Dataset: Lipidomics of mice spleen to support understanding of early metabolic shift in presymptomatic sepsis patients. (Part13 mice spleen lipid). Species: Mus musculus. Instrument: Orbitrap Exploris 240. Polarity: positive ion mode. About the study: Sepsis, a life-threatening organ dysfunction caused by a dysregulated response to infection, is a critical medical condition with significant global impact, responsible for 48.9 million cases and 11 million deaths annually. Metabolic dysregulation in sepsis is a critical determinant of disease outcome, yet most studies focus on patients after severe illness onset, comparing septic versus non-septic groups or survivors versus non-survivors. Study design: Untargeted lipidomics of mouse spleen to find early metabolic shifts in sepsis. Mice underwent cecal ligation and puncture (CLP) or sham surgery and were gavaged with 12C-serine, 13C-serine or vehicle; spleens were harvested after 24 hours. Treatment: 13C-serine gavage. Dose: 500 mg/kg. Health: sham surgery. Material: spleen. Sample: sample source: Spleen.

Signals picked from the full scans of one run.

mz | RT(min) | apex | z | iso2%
648.593 | 14.11 | 3.8e5 | - | -
810.639 | 14.11 | 3.3e5 | - | -
1143.268 | 14.11 | 3.3e5 | - | -
666.640 | 14.11 | 3.1e5 | 1 | -
1140.216 | 14.11 | 3.1e5 | - | -
1157.267 | 14.11 | 3.1e5 | - | -
811.630 | 14.11 | 3.1e5 | - | -
793.614 | 14.11 | 3.0e5 | 1 | -
616.603 | 14.11 | 2.6e5 | - | -
856.680 | 14.11 | 2.6e5 | - | -
669.522 | 14.11 | 2.3e5 | - | -
1145.274 | 14.12 | 2.3e6 | 1 | 59
1206.303 | 14.12 | 2.0e6 | 1 | -
1144.273 | 14.12 | 1.9e6 | - | -
1158.288 | 14.12 | 1.6e6 | 1 | 104
1191.316 | 14.12 | 1.3e6 | 1 | 61
634.614 | 14.12 | 1.1e6 | 1 | -
1251.224 | 14.12 | 6.7e5 | 1 | 65
648.629 | 14.12 | 6.2e5 | 1 | -
1141.211 | 14.12 | 5.8e5 | - | -
656.596 | 14.12 | 5.8e5 | 1 | -
1137.172 | 14.12 | 4.7e5 | 1 | 88
1250.226 | 14.12 | 4.4e5 | - | -
983.253 | 14.12 | 4.3e5 | 1 | 52
982.252 | 14.12 | 4.1e5 | - | -
1308.295 | 14.12 | 3.8e5 | - | -
707.703 | 14.12 | 2.9e5 | - | -
1156.183 | 14.12 | 2.8e5 | - | -
1249.331 | 14.12 | 2.5e5 | - | -
1142.198 | 14.12 | 2.4e5 | - | -
1155.183 | 14.12 | 2.4e5 | - | -
1195.315 | 14.12 | 2.2e5 | 1 | -
679.564 | 14.12 | 2.2e5 | - | -
1101.219 | 14.12 | 2.2e5 | - | -
674.608 | 14.12 | 2.1e5 | - | -
1158.185 | 14.12 | 2.1e5 | - | -
1262.357 | 14.13 | 7.4e5 | 1 | 108
1024.341 | 14.13 | 4.5e5 | - | -
1356.254 | 14.13 | 4.3e5 | 1 | 54
1026.339 | 14.13 | 3.6e5 | - | -
745.595 | 14.13 | 3.1e5 | 1 | -
1419.276 | 14.13 | 2.9e5 | 1 | -
630.581 | 14.13 | 2.9e5 | - | -
670.610 | 14.13 | 2.8e5 | - | -
1307.291 | 14.13 | 2.2e5 | - | -
740.640 | 14.14 | 5.4e5 | 1 | -
608.598 | 14.14 | 4.5e5 | 1 | -
1052.372 | 14.14 | 4.0e5 | 1 | 71
918.696 | 14.14 | 2.9e5 | 1 | -
1039.350 | 14.14 | 2.8e5 | - | -
848.515 | 14.14 | 2.6e5 | - | -
798.681 | 14.15 | 2.1e6 | 1 | 17
820.663 | 14.15 | 1.6e6 | 1 | 17
1203.225 | 14.15 | 5.5e5 | - | -
685.538 | 14.15 | 3.9e5 | - | -
1223.253 | 14.15 | 3.8e5 | - | -
854.697 | 14.15 | 2.5e5 | - | -
983.300 | 14.15 | 2.1e5 | - | -
1225.302 | 14.16 | 1.7e6 | 1 | 72
1219.256 | 14.16 | 1.5e6 | - | -
1204.238 | 14.16 | 1.5e6 | 1 | 95
1224.301 | 14.16 | 1.4e6 | - | -
685.436 | 14.16 | 1.2e6 | - | -
1324.322 | 14.16 | 1.1e6 | 1 | 55
888.303 | 14.16 | 1.0e6 | 1 | 70
1322.323 | 14.16 | 8.4e5 | - | -
680.583 | 14.16 | 8.1e5 | 1 | -
770.258 | 14.16 | 6.5e5 | 1 | 48
690.603 | 14.16 | 5.8e5 | 1 | -
695.559 | 14.16 | 4.4e5 | 1 | -
1202.226 | 14.16 | 4.2e5 | - | -
1253.331 | 14.16 | 2.4e5 | 1 | -
771.612 | 14.17 | 5.3e5 | - | -
1285.364 | 14.17 | 2.8e5 | - | -
844.679 | 14.18 | 1.4e6 | 1 | 11
766.655 | 14.18 | 9.0e5 | 1 | -
994.255 | 14.18 | 5.0e5 | - | -
526.431 | 14.18 | 3.6e5 | - | -
496.421 | 14.18 | 2.5e5 | - | -
738.550 | 14.19 | 2.6e6 | - | -
1067.644 | 14.19 | 9.8e5 | 1 | -
1265.334 | 14.19 | 8.2e5 | - | -
750.559 | 14.19 | 7.7e5 | - | -
841.716 | 14.19 | 3.7e5 | - | -
822.718 | 14.19 | 3.2e5 | - | -
1446.382 | 14.19 | 3.2e5 | - | -
716.438 | 14.19 | 2.8e5 | - | -
1212.274 | 14.19 | 2.7e5 | - | -
1296.566 | 14.20 | 2.6e6 | 1 | -
1294.164 | 14.20 | 2.3e6 | 1 | -
1335.392 | 14.20 | 2.2e6 | - | -
1140.732 | 14.20 | 2.0e6 | 1 | 42
1315.293 | 14.20 | 1.6e6 | 1 | -
1280.364 | 14.20 | 1.6e6 | 1 | 89
758.258 | 14.20 | 1.4e6 | - | -
759.259 | 14.20 | 1.4e6 | 1 | -
1321.380 | 14.20 | 1.2e6 | - | -
355.070 | 14.20 | 1.0e6 | - | -
1279.342 | 14.20 | 7.0e5 | - | -
1284.363 | 14.20 | 6.6e5 | - | -
